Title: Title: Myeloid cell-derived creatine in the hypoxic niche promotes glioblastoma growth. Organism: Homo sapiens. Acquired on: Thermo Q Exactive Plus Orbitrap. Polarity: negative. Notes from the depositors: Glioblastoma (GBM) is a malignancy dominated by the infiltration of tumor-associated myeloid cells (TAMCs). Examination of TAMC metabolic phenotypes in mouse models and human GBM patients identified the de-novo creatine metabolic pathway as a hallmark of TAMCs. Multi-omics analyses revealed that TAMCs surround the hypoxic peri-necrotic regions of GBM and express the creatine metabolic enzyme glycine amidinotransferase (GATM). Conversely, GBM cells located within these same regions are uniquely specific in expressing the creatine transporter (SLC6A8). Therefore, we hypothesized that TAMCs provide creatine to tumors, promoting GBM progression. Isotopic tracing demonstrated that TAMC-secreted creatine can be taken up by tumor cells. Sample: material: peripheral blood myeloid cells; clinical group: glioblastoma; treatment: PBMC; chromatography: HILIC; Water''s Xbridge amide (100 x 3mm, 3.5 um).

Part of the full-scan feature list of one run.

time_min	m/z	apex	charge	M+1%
12.94	133.992	8.4e4	-	-
12.94	352.891	5.7e4	-	-
12.94	368.836	5.5e4	-	-
12.94	668.776	4.7e4	-	-
12.94	138.971	3.6e4	-	-
12.94	140.986	3.5e4	-	-
12.94	74.033	2.5e4	-	-
12.94	77.016	1.9e4	-	-
12.98	450.839	1.2e5	-	-
12.98	434.865	1.2e5	-	-
12.98	109.041	4.2e4	-	-
12.98	227.005	3.7e4	-	-
12.98	684.753	3.7e4	-	-
12.98	86.025	3.1e4	-	-
13.01	96.973	1.2e5	-	-
13.01	113.036	4.1e4	-	-
13.01	144.046	3.2e4	-	-
13.01	110.036	3.2e4	-	-
13.01	159.103	2.6e4	-	-
13.01	149.587	2.0e4	-	-
13.04	311.169	4.5e4	-	-
13.04	404.054	4.4e4	-	-
13.04	159.965	3.7e4	-	-
13.04	234.901	2.5e4	-	-
13.04	241.217	2.4e4	-	-
13.04	89.047	1.7e4	-	-
13.08	472.821	6.7e4	-	-
13.08	488.795	5.0e4	-	-
13.08	586.772	4.9e4	-	-
13.08	466.813	4.1e4	-	-
13.08	456.847	4.0e4	-	-
13.08	92.026	4.0e4	-	-
13.08	198.976	3.8e4	-	-
13.11	402.995	1.7e5	-	-
13.11	65.014	1.0e5	-	-
13.11	91.031	5.3e4	-	-
13.11	96.869	4.5e4	-	-
13.11	194.989	1.8e4	-	-
13.14	570.799	5.9e4	-	-
13.14	272.924	4.9e4	-	-
13.14	87.020	3.2e4	-	-
13.14	171.139	3.2e4	-	-
13.14	136.040	2.5e4	-	-
13.14	128.038	2.5e4	-	-
13.18	185.009	3.2e4	-	-
13.18	236.903	2.5e4	-	-
13.18	125.043	2.3e4	-	-
13.18	257.114	2.3e4	-	-
13.18	171.078	2.1e4	-	-
13.21	119.001	8.9e4	-	-
13.21	119.044	3.7e4	-	-
13.21	128.072	3.2e4	-	-
13.21	374.845	2.7e4	-	-
13.21	99.009	2.6e4	-	-
13.21	179.976	2.6e4	-	-
13.21	146.010	2.5e4	-	-
13.24	116.983	9.5e4	-	-
13.24	119.081	3.2e4	-	-
13.28	608.754	5.1e4	-	-
13.28	141.011	4.5e4	-	-
13.28	119.050	3.5e4	-	-
13.28	307.080	2.5e4	-	-
13.31	96.973	9.1e4	-	-
13.31	134.895	9.0e4	-	-
13.31	123.056	2.5e4	-	-
13.35	234.914	3.9e4	-	-
13.38	119.031	1.9e5	-	-
13.38	96.996	5.2e4	-	-
13.38	135.051	3.8e4	-	-
13.38	165.023	2.9e4	-	-
13.41	119.042	5.2e4	-	-
13.41	173.082	3.3e4	-	-
13.41	154.975	3.2e4	-	-
13.41	82.030	3.1e4	-	-
13.41	123.902	2.4e4	-	-
13.41	134.018	2.0e4	-	-
13.41	140.035	2.0e4	-	-
13.41	60.005	1.3e4	-	-
13.45	145.014	4.1e4	-	-
13.45	144.030	3.4e4	-	-
13.45	254.968	2.7e4	-	-
13.48	186.965	5.9e4	-	-
13.48	60.030	1.9e4	-	-
13.51	312.891	4.1e4	-	-
13.51	118.989	4.0e4	-	-
13.51	121.041	3.1e4	-	-
13.51	270.935	2.8e4	-	-
13.51	109.004	2.8e4	-	-
13.55	172.899	3.0e4	-	-
13.55	343.996	2.8e4	-	-
13.55	125.024	2.6e4	-	-
13.58	119.020	3.3e4	-	-
13.58	223.082	3.2e4	-	-
13.58	252.905	2.5e4	-	-
13.61	302.052	2.6e5	-	-
13.61	194.961	4.7e4	-	-
13.61	197.093	2.5e4	-	-
13.61	143.992	2.4e4	-	-
13.61	60.030	2.2e4	-	-
13.61	143.108	2.2e4	-	-
